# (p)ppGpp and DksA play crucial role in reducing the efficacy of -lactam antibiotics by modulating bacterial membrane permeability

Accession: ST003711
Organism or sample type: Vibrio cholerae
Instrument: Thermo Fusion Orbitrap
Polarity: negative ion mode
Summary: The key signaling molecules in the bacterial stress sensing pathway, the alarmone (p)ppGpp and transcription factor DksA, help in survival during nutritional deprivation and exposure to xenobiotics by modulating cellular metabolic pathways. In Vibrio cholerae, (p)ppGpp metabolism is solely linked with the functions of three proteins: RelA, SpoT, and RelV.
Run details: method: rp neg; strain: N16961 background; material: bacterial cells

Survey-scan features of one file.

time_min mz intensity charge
6.87 275.906 1.0e4 -
6.87 113.000 8.7e3 -
6.87 192.959 4.7e3 -
6.87 408.887 4.4e3 -
6.87 617.225 3.6e3 -
6.90 344.183 1.6e4 -
6.90 157.051 1.1e4 -
6.90 508.877 4.9e3 -
6.90 222.950 3.5e3 -
6.90 464.879 3.1e3 -
6.90 275.919 3.0e3 -
6.93 134.047 3.6e4 -
6.93 136.863 6.8e3 -
6.93 554.891 4.9e3 -
6.93 150.947 4.5e3 -
6.93 127.001 4.3e3 -
6.93 333.865 3.6e3 -
6.96 130.944 3.5e4 -
6.96 192.929 2.0e4 -
6.96 152.978 1.8e4 -
6.96 369.902 4.4e3 -
6.96 349.013 4.1e3 -
6.96 520.838 4.0e3 -
6.96 185.118 3.1e3 -
6.96 269.845 3.0e3 -
6.96 92.010 2.4e3 -
6.99 452.850 4.6e3 -
6.99 213.077 3.8e3 -
6.99 186.929 3.3e3 -
6.99 271.930 3.0e3 -
6.99 135.031 2.8e3 -
7.02 101.024 3.5e4 -
7.02 516.268 1.0e4 -
7.02 280.938 7.8e3 -
7.02 158.046 4.2e3 -
7.02 186.982 3.9e3 -
7.02 469.840 3.8e3 -
7.02 383.865 3.1e3 -
7.02 385.874 2.8e3 -
7.05 424.912 3.1e3 -
7.08 91.014 1.8e4 -
7.08 165.019 1.7e4 -
7.08 185.866 3.8e3 -
7.11 172.830 1.2e4 -
7.11 154.014 1.1e4 -
7.11 91.235 8.0e3 -
7.14 375.131 3.6e4 -
7.14 401.241 2.9e4 -
7.14 330.204 2.9e4 -
7.14 168.989 2.6e4 -
7.14 411.881 1.4e4 -
7.14 126.979 4.7e3 -
7.14 589.843 4.4e3 -
7.14 230.900 4.1e3 -
7.14 265.011 3.3e3 -
7.17 207.012 3.3e4 -
7.17 148.970 2.0e4 -
7.17 212.979 1.4e4 -
7.17 598.854 7.0e3 -
7.17 216.877 4.4e3 -
7.17 222.950 4.2e3 -
7.17 381.868 4.0e3 -
7.20 178.949 1.0e4 -
7.20 227.967 4.5e3 -
7.20 417.900 4.2e3 -
7.20 325.901 2.8e3 -
7.20 683.832 2.8e3 -
7.23 154.974 3.0e4 -
7.23 147.963 1.2e4 -
7.23 380.181 1.2e4 -
7.23 379.922 3.4e3 -
7.23 289.934 3.3e3 -
7.25 172.098 2.3e4 -
7.25 230.956 2.2e4 -
7.25 215.093 4.4e3 -
7.25 113.926 4.4e3 -
7.28 167.035 1.1e4 -
7.28 387.115 6.6e3 -
7.28 125.024 4.4e3 -
7.28 193.952 4.2e3 -
7.28 232.935 4.1e3 -
7.28 218.982 3.4e3 -
7.31 184.950 4.6e3 -
7.31 173.003 4.0e3 -
7.31 303.896 3.4e3 -
7.34 231.944 9.6e3 -
7.34 187.061 5.6e3 -
7.34 588.825 3.8e3 -
7.34 115.015 3.7e3 -
7.34 254.939 3.6e3 -
7.34 492.899 3.2e3 -
7.37 90.993 2.0e4 -
7.37 91.014 1.9e4 -
7.37 343.894 9.7e3 -
7.37 332.922 7.7e3 -
7.37 172.958 7.2e3 -
7.37 248.887 6.6e3 -
7.37 149.024 5.0e3 -
7.37 191.931 5.0e3 -
7.37 199.887 4.9e3 -
7.37 149.003 4.7e3 -
7.37 146.944 4.1e3 -
7.37 243.899 3.8e3 -
7.37 606.655 3.7e3 -
7.40 438.874 5.7e3 -
7.40 234.984 4.1e3 -
7.43 180.900 2.1e4 -
7.43 90.992 1.8e4 -
7.43 201.113 3.9e3 -
7.43 429.236 3.9e3 -
7.43 229.937 3.8e3 -
7.46 186.114 1.9e4 -
7.46 204.957 1.1e4 -
7.46 315.878 5.4e3 -
7.46 507.876 5.4e3 -
7.46 197.852 5.1e3 -
7.46 248.922 5.0e3 -
7.46 201.889 4.4e3 -
7.49 712.843 2.1e4 2
7.49 92.008 1.1e4 -
7.49 264.935 7.6e3 -
7.52 208.937 1.2e4 -
7.52 207.005 7.4e3 -
7.52 367.907 6.7e3 -
7.52 200.998 5.5e3 -
7.52 457.880 5.2e3 -
7.52 306.924 3.1e3 -
7.52 218.963 3.1e3 -
7.55 508.877 6.1e3 -
7.55 155.071 4.6e3 -
7.55 640.840 3.7e3 -
7.58 162.940 5.6e3 -
7.58 174.829 5.4e3 -
7.58 232.945 3.3e3 -
7.61 188.998 1.1e4 -
7.61 340.224 1.0e4 -
7.61 213.016 8.5e3 -
7.61 264.992 5.9e3 -
7.61 176.960 5.5e3 -
7.61 146.987 5.5e3 -
7.61 187.934 4.9e3 -
7.61 134.894 4.8e3 -
7.64 164.927 2.8e4 -
7.64 171.103 6.2e3 -
7.64 195.855 4.9e3 -
7.64 273.996 4.6e3 -
7.64 297.001 3.8e3 -
7.64 306.022 3.7e3 -
7.64 198.932 3.5e3 -
7.64 235.858 3.2e3 -
7.67 260.060 2.7e4 -
7.67 179.035 8.7e3 -
7.67 233.861 5.5e3 -
7.67 424.912 4.4e3 -
7.67 222.984 4.1e3 -
7.70 233.002 9.7e3 -
7.70 370.887 6.2e3 -
7.70 174.829 5.1e3 -
7.70 199.098 5.1e3 -
7.70 554.891 4.8e3 -
7.70 536.885 4.5e3 -
7.70 119.907 3.1e3 -
7.73 144.045 1.5e4 -
7.73 342.240 8.3e3 -
7.73 388.874 6.3e3 -
7.73 128.950 4.2e3 -
7.73 329.007 3.9e3 -
7.76 358.199 2.6e4 -
7.76 90.993 1.1e4 -
7.76 191.014 9.2e3 -
7.76 245.984 7.8e3 -
7.79 138.020 2.9e4 -
7.79 228.994 1.4e4 -
7.79 199.043 9.9e3 -
7.79 219.031 9.3e3 -
7.79 290.971 5.6e3 -
7.79 480.886 5.1e3 -
7.79 181.977 4.8e3 -
7.82 285.001 8.8e3 -
7.82 317.951 5.5e3 -
7.82 548.874 4.6e3 -
7.82 191.931 4.1e3 -
7.82 150.999 3.8e3 -
7.85 157.087 1.1e4 -
7.87 199.000 1.6e4 -
7.87 90.995 1.2e4 -
7.87 400.910 6.3e3 -
7.87 118.992 5.9e3 -
7.87 277.991 5.3e3 -
7.87 254.939 5.1e3 -
7.87 485.887 4.0e3 -
7.90 91.011 1.2e4 -
7.90 242.990 1.1e4 -
7.90 127.076 9.6e3 -
7.90 420.900 4.2e3 -
7.90 417.900 3.8e3 -
7.93 286.996 2.4e4 -
7.93 196.984 1.0e4 -
7.93 235.020 6.5e3 -
7.93 234.912 5.8e3 -
7.93 186.982 4.1e3 -
7.96 168.030 9.4e3 -
7.96 224.999 8.9e3 -
7.96 185.082 8.7e3 -
7.96 302.899 6.1e3 -
7.96 178.994 5.6e3 -
7.96 163.929 5.5e3 -
7.96 172.832 4.8e3 -
7.96 155.071 4.3e3 -
7.96 176.960 4.2e3 -
7.99 269.103 2.1e4 -
7.99 299.016 6.2e3 -
7.99 173.118 3.6e3 -
8.02 327.921 2.2e4 -
8.02 162.999 9.6e3 -
8.02 307.891 4.4e3 -
8.02 244.972 3.8e3 -
8.05 259.934 3.0e4 -
8.05 175.969 1.6e4 -
8.05 173.003 9.0e3 -
8.05 343.979 7.5e3 -
8.05 169.087 4.6e3 -
8.08 223.020 1.8e4 -
8.08 152.997 1.8e4 -
8.08 216.993 1.5e4 -
8.08 236.979 1.5e4 -
8.08 254.990 1.0e4 -
8.08 375.985 8.8e3 -
8.08 236.999 7.0e3 -
8.08 468.897 6.8e3 -
8.08 372.994 6.1e3 -
8.08 260.980 6.0e3 -
8.08 439.889 5.9e3 -
8.08 344.912 5.4e3 -
8.08 476.875 5.3e3 -
8.08 447.919 4.8e3 -
8.08 119.035 4.7e3 -
8.08 315.878 4.5e3 -
8.08 316.006 4.5e3 -
8.11 153.056 2.0e4 -
8.11 221.004 1.3e4 -
8.11 289.012 1.2e4 -
8.11 257.005 1.1e4 -
8.11 181.917 8.3e3 -
8.11 205.029 6.7e3 -
8.14 333.111 3.1e4 -
8.14 294.982 2.4e4 -
8.14 287.033 1.4e4 -
8.14 230.987 1.4e4 -
8.14 183.005 1.2e4 -
8.14 288.937 8.5e3 -
8.14 91.235 8.2e3 -
8.14 90.773 7.3e3 -
8.14 440.889 7.2e3 -
8.14 260.005 6.4e3 -
8.14 524.849 6.1e3 -
8.14 554.891 5.6e3 -
8.17 233.155 1.2e4 -
8.17 248.887 6.4e3 -
8.17 267.010 6.0e3 -
8.17 214.953 5.9e3 -
8.17 275.016 5.5e3 -
8.17 277.011 4.8e3 -
8.17 461.881 4.4e3 -
8.17 307.998 4.1e3 -
8.20 462.879 1.3e4 -
8.20 292.006 1.2e4 -
8.20 193.009 9.0e3 -
8.20 193.051 7.5e3 -
8.20 412.899 6.8e3 -
8.20 248.979 6.5e3 -
8.20 656.886 5.3e3 -
8.23 211.000 2.5e4 -
8.23 317.114 1.6e4 -
8.23 291.986 1.1e4 -
8.23 372.902 8.3e3 -
8.23 576.864 6.8e3 -
8.23 224.979 6.5e3 -
8.23 164.035 6.3e3 -
8.23 595.860 5.5e3 -
8.23 320.982 5.4e3 -
8.26 90.993 1.6e4 -
8.26 317.007 1.2e4 -
8.26 302.991 1.0e4 -
8.26 229.010 9.7e3 -
8.26 401.852 7.0e3 -
8.26 299.016 6.5e3 -
8.26 230.900 6.2e3 -
8.29 175.959 1.4e4 -
8.29 237.036 8.0e3 -
8.29 155.010 7.8e3 -
8.29 321.997 6.7e3 -
8.32 319.003 2.7e4 -
8.32 349.013 1.7e4 -
8.32 205.009 1.5e4 -
8.32 282.978 1.3e4 -
8.32 269.006 9.2e3 -
8.32 185.003 8.0e3 -
8.32 453.868 7.8e3 -
8.32 168.030 7.8e3 -
8.32 444.891 6.9e3 -
8.32 113.926 6.2e3 -
8.35 208.984 2.4e4 -
8.35 277.067 2.0e4 -
8.35 364.988 5.8e3 -
8.38 206.989 3.5e4 -
8.38 309.997 3.3e4 -
8.38 293.007 3.1e4 -
8.38 255.026 2.3e4 -
8.38 261.017 1.6e4 -
8.38 207.005 1.3e4 -
8.38 315.028 9.9e3 -
8.38 530.866 9.6e3 -
8.38 325.988 9.0e3 -
8.38 103.976 7.5e3 -
8.38 237.016 5.2e3 -
8.41 145.087 3.6e4 -
8.41 224.996 3.5e4 -
8.41 277.995 1.1e4 -
8.41 422.991 1.0e4 -
8.41 214.994 9.7e3 -
8.41 331.022 9.4e3 -
8.41 277.008 7.3e3 -
8.41 182.897 7.0e3 -
8.41 225.016 7.0e3 -
8.41 427.041 6.1e3 -
8.41 293.982 5.8e3 -
8.44 268.985 3.0e4 -
8.44 255.114 1.1e4 -
8.44 262.995 9.2e3 -
8.44 395.035 7.9e3 -
8.44 142.992 7.1e3 -
8.44 419.016 7.1e3 -
8.47 446.906 3.2e4 -
8.47 463.896 1.6e4 -
8.47 354.003 1.1e4 -
8.47 272.981 1.1e4 -
8.47 166.924 9.9e3 -
8.47 379.004 9.1e3 -
8.47 508.877 8.3e3 -
8.47 317.893 7.9e3 -
8.47 363.029 7.7e3 -
8.47 427.005 6.6e3 -
8.47 329.023 6.4e3 -
8.50 305.023 3.5e4 -
8.50 186.999 1.8e4 -
8.50 91.014 1.5e4 -
8.50 352.988 1.2e4 -
8.50 572.852 1.1e4 -
8.50 599.871 9.5e3 -
8.50 370.887 6.9e3 -
8.50 329.007 6.8e3 -
8.50 239.011 6.3e3 -
8.50 400.989 6.3e3 -
8.50 459.011 6.2e3 -
8.52 121.944 3.2e4 -
8.52 197.963 3.2e4 -
8.52 250.995 2.4e4 -
8.52 204.989 2.3e4 -
8.52 333.018 2.2e4 -
8.52 360.239 2.0e4 -
8.52 232.915 1.5e4 -
8.52 154.992 1.0e4 -
8.52 313.881 7.5e3 -
8.52 299.033 6.2e3 -
8.55 304.987 3.2e4 -
8.55 274.996 2.3e4 -
8.55 307.003 2.0e4 -
8.55 255.922 1.7e4 -
8.55 334.998 1.4e4 -
8.55 271.018 1.1e4 -
8.55 303.028 7.2e3 -
8.55 408.887 6.8e3 -
8.55 346.997 6.8e3 -
8.55 381.868 5.6e3 -
8.58 288.992 3.3e4 -
8.58 306.982 3.2e4 -
8.58 260.997 2.9e4 -
8.58 300.992 2.7e4 -
8.58 469.913 2.5e4 -
8.58 174.999 1.9e4 -
8.58 368.890 1.8e4 -
8.58 391.897 1.8e4 -
8.58 363.009 1.5e4 -
8.58 170.987 1.5e4 -
8.58 384.862 1.4e4 -
8.58 233.004 1.2e4 -
8.58 486.903 7.9e3 -
8.58 361.013 7.8e3 -
8.61 190.994 2.1e4 -
8.61 146.961 1.9e4 -
8.61 236.996 1.8e4 -
8.61 227.011 1.7e4 -
8.61 253.011 1.6e4 -
8.61 351.045 1.5e4 -
8.61 300.902 1.5e4 -
8.61 243.006 1.4e4 -
8.61 371.993 1.2e4 -
8.61 340.900 8.9e3 -
8.61 385.880 8.8e3 -
